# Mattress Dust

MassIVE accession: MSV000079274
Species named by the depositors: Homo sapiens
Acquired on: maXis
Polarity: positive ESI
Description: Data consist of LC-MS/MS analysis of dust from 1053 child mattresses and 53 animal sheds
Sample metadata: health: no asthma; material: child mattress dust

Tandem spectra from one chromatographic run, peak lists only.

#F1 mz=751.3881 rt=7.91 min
(631.453, 33) | (651.465, 25) | (749.447, 31) | (751.388, 999)

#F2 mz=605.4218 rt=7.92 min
(556.353, 157) | (605.423, 999)

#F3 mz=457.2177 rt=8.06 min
(142.937, 275) | (354.333, 999) | (355.340, 254) | (377.254, 57) | (397.167, 53) | (415.178, 48) | (433.193, 58) | (457.217, 852)

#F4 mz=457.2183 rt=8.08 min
(142.937, 261) | (144.935, 39) | (354.337, 576) | (355.337, 90) | (377.265, 86) | (379.159, 42) | (415.178, 39) | (433.198, 42) | (457.220, 999)

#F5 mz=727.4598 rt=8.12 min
(641.344, 22) | (727.460, 999)

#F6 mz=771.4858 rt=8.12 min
(292.227, 38) | (771.485, 999)

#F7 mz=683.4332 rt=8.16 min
(597.335, 14) | (683.434, 999)

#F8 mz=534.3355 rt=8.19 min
(133.086, 21) | (144.077, 23) | (177.115, 64) | (333.184, 35) | (419.220, 26) | (531.319, 23) | (531.386, 64) | (531.826, 36) | (532.384, 100) | (534.335, 999)

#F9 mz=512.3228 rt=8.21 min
(133.087, 38) | (144.077, 33) | (166.092, 37) | (177.109, 58) | (188.102, 28) | (221.136, 29) | (333.183, 51) | (383.186, 33) | (509.336, 118) | (509.828, 38) | (510.336, 49) | (512.323, 999)

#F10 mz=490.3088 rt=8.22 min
(133.085, 27) | (144.076, 44) | (166.088, 19) | (177.111, 39) | (217.107, 20) | (221.133, 18) | (289.161, 35) | (333.187, 38) | (377.213, 18) | (481.253, 16) | (487.303, 24) | (487.359, 120) | (487.804, 23) | (488.361, 97) | (490.308, 999)

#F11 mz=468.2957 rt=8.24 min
(133.083, 48) | (144.077, 32) | (166.088, 29) | (177.110, 27) | (199.097, 20) | (289.163, 32) | (331.172, 23) | (333.184, 28) | (341.260, 21) | (375.202, 23) | (377.198, 32) | (437.230, 28) | (465.300, 58) | (465.785, 57) | (466.301, 61) | (468.294, 999)

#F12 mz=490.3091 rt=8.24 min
(133.080, 54) | (144.074, 46) | (177.109, 53) | (289.153, 45) | (333.195, 49) | (377.218, 45) | (481.253, 61) | (487.295, 113) | (487.356, 466) | (487.801, 45) | (488.359, 209) | (490.308, 999)
